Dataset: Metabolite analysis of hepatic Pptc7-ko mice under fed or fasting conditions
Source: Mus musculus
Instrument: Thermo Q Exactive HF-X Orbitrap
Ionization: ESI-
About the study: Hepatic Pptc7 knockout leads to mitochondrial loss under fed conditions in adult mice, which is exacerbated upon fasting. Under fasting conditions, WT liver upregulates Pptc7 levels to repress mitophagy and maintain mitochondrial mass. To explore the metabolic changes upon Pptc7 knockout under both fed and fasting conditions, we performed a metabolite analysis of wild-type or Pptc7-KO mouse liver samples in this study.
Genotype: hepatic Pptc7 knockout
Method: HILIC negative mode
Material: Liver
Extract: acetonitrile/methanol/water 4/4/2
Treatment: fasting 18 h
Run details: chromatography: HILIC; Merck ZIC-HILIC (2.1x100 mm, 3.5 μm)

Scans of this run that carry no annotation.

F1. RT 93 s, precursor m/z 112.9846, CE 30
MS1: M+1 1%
Ion m/z;Intensity
68.995;10000
112.985;756

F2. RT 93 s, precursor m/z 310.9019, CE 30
Ion m/z;Intensity
274.881;10000
292.891;5747

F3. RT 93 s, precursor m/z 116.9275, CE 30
Ion m/z;Intensity
116.928;10000
71.049;1252
99.925;1093

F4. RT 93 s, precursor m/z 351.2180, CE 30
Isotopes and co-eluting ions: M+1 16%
Ion m/z;Intensity
351.217;10000
255.233;1096
333.207;165
274.880;119
332.844;98
292.892;93
61.987;87
269.249;73

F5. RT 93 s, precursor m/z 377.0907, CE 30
Ion m/z;Intensity
274.881;10000
292.891;7632
61.987;7319
96.959;3291
314.873;2632
317.869;2164
277.877;1895
124.006;1638
295.887;1527
233.924;873
359.859;760
194.940;757
360.149;737
261.906;733
232.924;639
282.252;387
316.871;358
244.020;349

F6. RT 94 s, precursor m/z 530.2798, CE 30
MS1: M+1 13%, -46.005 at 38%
Ion m/z;Intensity
530.280;10000
227.833;191
61.987;166
122.975;145
266.820;122
352.824;119
481.719;107
112.003;107
66.978;97

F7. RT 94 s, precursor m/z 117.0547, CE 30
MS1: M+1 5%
Ion m/z;Intensity
117.055;10000
99.925;7270
71.049;6863

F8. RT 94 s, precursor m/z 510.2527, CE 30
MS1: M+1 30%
Ion m/z;Intensity
510.253;10000

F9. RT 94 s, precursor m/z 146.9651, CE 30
Ion m/z;Intensity
61.987;10000

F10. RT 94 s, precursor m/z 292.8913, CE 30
Ion m/z;Intensity
274.881;10000
292.891;2426
232.924;1689

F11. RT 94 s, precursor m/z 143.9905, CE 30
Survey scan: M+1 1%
Ion m/z;Intensity
61.987;10000
55.900;495
71.931;471

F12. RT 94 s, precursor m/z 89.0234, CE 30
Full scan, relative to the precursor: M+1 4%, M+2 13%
Ion m/z;Intensity
89.023;10000
87.008;250
71.013;209
62.003;174
85.893;74
56.064;65

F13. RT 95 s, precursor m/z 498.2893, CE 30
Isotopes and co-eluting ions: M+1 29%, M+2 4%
Ion m/z;Intensity
498.289;10000
497.570;69

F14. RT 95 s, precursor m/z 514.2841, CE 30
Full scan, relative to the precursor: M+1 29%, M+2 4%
Ion m/z;Intensity
514.284;10000

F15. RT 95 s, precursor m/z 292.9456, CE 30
Ion m/z;Intensity
274.881;10000
232.924;1672

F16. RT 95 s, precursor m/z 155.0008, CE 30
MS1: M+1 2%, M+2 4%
Ion m/z;Intensity
59.013;10000

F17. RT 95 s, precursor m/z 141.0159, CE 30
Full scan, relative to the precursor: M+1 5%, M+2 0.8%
Ion m/z;Intensity
59.013;10000
141.020;7383
107.294;533
91.679;424
121.124;408
58.680;383
79.336;366
96.777;365
57.505;358
51.157;353
53.338;349
75.450;342
50.580;329

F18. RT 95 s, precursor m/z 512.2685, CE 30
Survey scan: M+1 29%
Ion m/z;Intensity
512.268;10000

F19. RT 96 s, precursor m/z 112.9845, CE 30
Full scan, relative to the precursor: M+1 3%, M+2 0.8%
Ion m/z;Intensity
68.995;10000
112.984;714

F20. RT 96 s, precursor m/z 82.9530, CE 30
Ion m/z;Intensity
82.953;10000
66.958;371

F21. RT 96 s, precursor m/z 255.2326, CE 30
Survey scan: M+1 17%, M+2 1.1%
Ion m/z;Intensity
255.233;10000
154.946;750
172.957;718
194.939;109
99.008;101
61.987;84
176.928;58

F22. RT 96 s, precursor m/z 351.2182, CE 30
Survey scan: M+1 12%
Ion m/z;Intensity
351.218;10000
255.233;1454
61.987;281
292.891;178
266.034;172
274.881;132
333.207;126
269.249;90
146.965;81
273.195;80
93.970;73
332.843;72
269.212;68
61.887;64
85.893;62
101.056;61
176.929;59
308.853;57

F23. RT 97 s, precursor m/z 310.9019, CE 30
Ion m/z;Intensity
274.881;10000
292.891;5986

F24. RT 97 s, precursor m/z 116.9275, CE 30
Ion m/z;Intensity
116.928;10000
99.925;1043
71.049;958

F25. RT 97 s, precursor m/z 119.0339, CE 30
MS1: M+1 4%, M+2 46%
Ion m/z;Intensity
79.956;10000
61.987;2157
59.013;1242
101.923;1061

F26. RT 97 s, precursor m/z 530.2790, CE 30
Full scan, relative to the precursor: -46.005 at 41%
Ion m/z;Intensity
530.279;10000
343.252;179
61.987;164
352.853;154
262.748;127
74.987;115

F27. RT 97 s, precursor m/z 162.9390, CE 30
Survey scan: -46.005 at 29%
Ion m/z;Intensity
61.987;10000
118.992;3569
116.920;1102

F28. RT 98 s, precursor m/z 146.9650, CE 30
Ion m/z;Intensity
61.987;10000
146.965;363

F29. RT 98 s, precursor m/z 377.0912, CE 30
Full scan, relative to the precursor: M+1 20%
Ion m/z;Intensity
274.881;10000
292.891;8638
61.987;6968
96.959;2112
314.873;1858
124.006;1014
317.870;856
295.889;621
194.939;569
232.924;510
277.876;465
233.924;436
293.179;411
282.252;381
293.891;376
359.859;300

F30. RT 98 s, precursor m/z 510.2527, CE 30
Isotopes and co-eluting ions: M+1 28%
Ion m/z;Intensity
510.253;10000

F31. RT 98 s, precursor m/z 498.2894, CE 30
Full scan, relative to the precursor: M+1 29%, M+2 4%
Ion m/z;Intensity
498.289;10000

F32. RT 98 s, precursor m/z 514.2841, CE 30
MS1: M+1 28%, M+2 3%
Ion m/z;Intensity
514.284;10000
513.531;58

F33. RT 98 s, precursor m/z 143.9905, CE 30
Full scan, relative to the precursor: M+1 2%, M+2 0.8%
Ion m/z;Intensity
61.987;10000
86.078;605
59.920;533

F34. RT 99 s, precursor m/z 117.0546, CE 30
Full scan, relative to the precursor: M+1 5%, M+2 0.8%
Ion m/z;Intensity
117.055;10000
71.049;8491
99.925;6869

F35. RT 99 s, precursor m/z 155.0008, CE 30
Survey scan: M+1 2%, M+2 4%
Ion m/z;Intensity
59.013;10000

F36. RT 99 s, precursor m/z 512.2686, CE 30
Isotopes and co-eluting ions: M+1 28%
Ion m/z;Intensity
512.269;10000

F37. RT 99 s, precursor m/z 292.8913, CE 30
Ion m/z;Intensity
274.881;10000
292.891;2397
232.924;1678

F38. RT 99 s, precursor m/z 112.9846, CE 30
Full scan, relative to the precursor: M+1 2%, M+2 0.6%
Ion m/z;Intensity
68.995;10000
112.985;758

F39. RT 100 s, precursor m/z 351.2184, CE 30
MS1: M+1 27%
Ion m/z;Intensity
351.217;10000
255.233;1901
274.880;255
292.891;222
332.844;151
333.206;132
61.987;109
269.249;93
269.213;70
273.195;60

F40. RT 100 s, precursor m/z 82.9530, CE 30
Ion m/z;Intensity
82.953;10000
66.958;342

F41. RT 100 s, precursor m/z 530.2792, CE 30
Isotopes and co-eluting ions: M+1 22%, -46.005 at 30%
Ion m/z;Intensity
530.279;10000
122.975;159
61.987;121
229.173;102
413.824;94
80.039;83
277.169;82
270.307;77
226.876;67

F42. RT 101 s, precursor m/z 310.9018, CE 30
Ion m/z;Intensity
274.881;10000
292.891;5669

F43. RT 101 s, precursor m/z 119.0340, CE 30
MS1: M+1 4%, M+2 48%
Ion m/z;Intensity
79.956;10000
61.987;1408
101.923;1317
85.891;603
66.881;585

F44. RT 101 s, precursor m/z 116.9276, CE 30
Ion m/z;Intensity
116.928;10000
71.049;1936
99.925;1013

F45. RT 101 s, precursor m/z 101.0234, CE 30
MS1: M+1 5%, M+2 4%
Ion m/z;Intensity
101.023;10000
73.028;2092
57.033;1951
59.013;1631
61.987;771
55.018;692

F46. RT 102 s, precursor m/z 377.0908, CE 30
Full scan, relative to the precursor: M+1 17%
Ion m/z;Intensity
274.881;10000
61.987;9878
292.891;8770
96.959;7964
314.873;4436
317.870;4043
277.877;3425
124.006;2700
295.887;2264
360.148;1656
194.939;1260
335.881;1068
233.923;1049
228.167;731
243.018;648
261.907;610
275.880;596
146.171;585

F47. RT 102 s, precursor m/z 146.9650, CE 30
Ion m/z;Intensity
61.987;10000
57.975;357

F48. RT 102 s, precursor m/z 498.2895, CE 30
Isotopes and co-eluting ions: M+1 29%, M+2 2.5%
Ion m/z;Intensity
498.289;10000

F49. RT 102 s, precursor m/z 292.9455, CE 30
Ion m/z;Intensity
274.881;10000
232.924;1648

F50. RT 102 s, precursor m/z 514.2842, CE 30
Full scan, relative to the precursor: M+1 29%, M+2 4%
Ion m/z;Intensity
514.284;10000

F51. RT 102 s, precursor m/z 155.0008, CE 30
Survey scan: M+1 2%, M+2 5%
Ion m/z;Intensity
59.013;10000
155.001;315

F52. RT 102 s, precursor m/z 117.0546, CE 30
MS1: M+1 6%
Ion m/z;Intensity
117.055;10000
71.049;8796
99.925;4284

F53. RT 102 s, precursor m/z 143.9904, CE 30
Ion m/z;Intensity
61.987;10000
79.935;568

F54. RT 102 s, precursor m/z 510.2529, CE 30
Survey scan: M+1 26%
Ion m/z;Intensity
510.253;10000

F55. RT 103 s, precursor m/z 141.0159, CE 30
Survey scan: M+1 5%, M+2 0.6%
Ion m/z;Intensity
59.013;10000
95.933;9188
141.020;3961
77.005;3003
110.957;1548
96.941;692
52.916;560
54.029;462

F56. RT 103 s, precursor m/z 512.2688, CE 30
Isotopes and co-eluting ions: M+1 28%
Ion m/z;Intensity
512.268;10000

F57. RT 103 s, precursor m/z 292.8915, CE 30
Ion m/z;Intensity
274.881;10000
292.891;2330
232.924;1627

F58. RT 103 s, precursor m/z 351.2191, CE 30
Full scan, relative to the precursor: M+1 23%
Ion m/z;Intensity
351.218;10000
255.233;2213
274.881;210
292.891;191
333.208;140
332.845;125
273.195;113
269.248;109
269.212;80
61.987;73

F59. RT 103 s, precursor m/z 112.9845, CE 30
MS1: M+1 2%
Ion m/z;Intensity
68.995;10000
112.985;887

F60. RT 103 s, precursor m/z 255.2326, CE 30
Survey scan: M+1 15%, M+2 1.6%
Ion m/z;Intensity
255.233;10000
172.957;984
154.946;860
194.939;129
99.008;103
176.929;79
236.896;75

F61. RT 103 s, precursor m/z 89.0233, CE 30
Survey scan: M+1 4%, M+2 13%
Ion m/z;Intensity
89.023;10000
87.008;194
71.013;160
62.003;122
85.887;70
65.077;63
68.959;60

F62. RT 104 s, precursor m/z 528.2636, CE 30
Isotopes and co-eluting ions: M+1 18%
Ion m/z;Intensity
122.975;10000
372.325;9414
61.987;9199
281.190;7065
146.985;6875
57.964;6748
66.076;6045

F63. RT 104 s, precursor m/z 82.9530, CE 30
Ion m/z;Intensity
82.953;10000
66.958;369

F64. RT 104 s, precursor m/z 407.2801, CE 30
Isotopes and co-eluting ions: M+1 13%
Ion m/z;Intensity
407.280;10000
59.013;102
61.987;94
125.096;64
405.264;56
232.925;56
389.253;50

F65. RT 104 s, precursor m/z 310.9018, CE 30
Ion m/z;Intensity
274.881;10000
292.891;5889

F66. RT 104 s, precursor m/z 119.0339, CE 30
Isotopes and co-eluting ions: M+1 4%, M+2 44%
Ion m/z;Intensity
79.956;10000
61.987;1410
59.013;994
101.923;960

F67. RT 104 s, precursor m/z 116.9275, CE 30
Ion m/z;Intensity
116.928;10000
71.049;2288
99.925;978

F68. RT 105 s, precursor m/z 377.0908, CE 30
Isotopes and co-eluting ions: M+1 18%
Ion m/z;Intensity
274.881;10000
96.959;9912
61.987;9277
292.891;7817
317.869;4543
314.873;4353
277.876;3503
295.887;2517
124.006;2111
360.148;1642
194.939;1324
316.872;1057
233.924;1055
359.858;986
282.252;879
236.105;860
300.036;793
228.159;676

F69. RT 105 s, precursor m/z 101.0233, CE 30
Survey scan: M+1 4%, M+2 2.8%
Ion m/z;Intensity
101.023;10000
73.028;1863
59.013;1291
57.033;717

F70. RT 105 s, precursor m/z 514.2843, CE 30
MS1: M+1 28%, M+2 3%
Ion m/z;Intensity
514.284;10000

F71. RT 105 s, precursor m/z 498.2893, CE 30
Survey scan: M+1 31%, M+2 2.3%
Ion m/z;Intensity
498.289;10000
497.572;52

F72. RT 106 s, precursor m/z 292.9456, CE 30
Ion m/z;Intensity
274.881;10000
232.924;1619

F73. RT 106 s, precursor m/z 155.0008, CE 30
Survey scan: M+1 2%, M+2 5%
Ion m/z;Intensity
59.013;10000

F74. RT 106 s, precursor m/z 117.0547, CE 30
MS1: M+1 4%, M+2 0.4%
Ion m/z;Intensity
117.055;10000
71.049;8132
99.925;3107
115.039;249
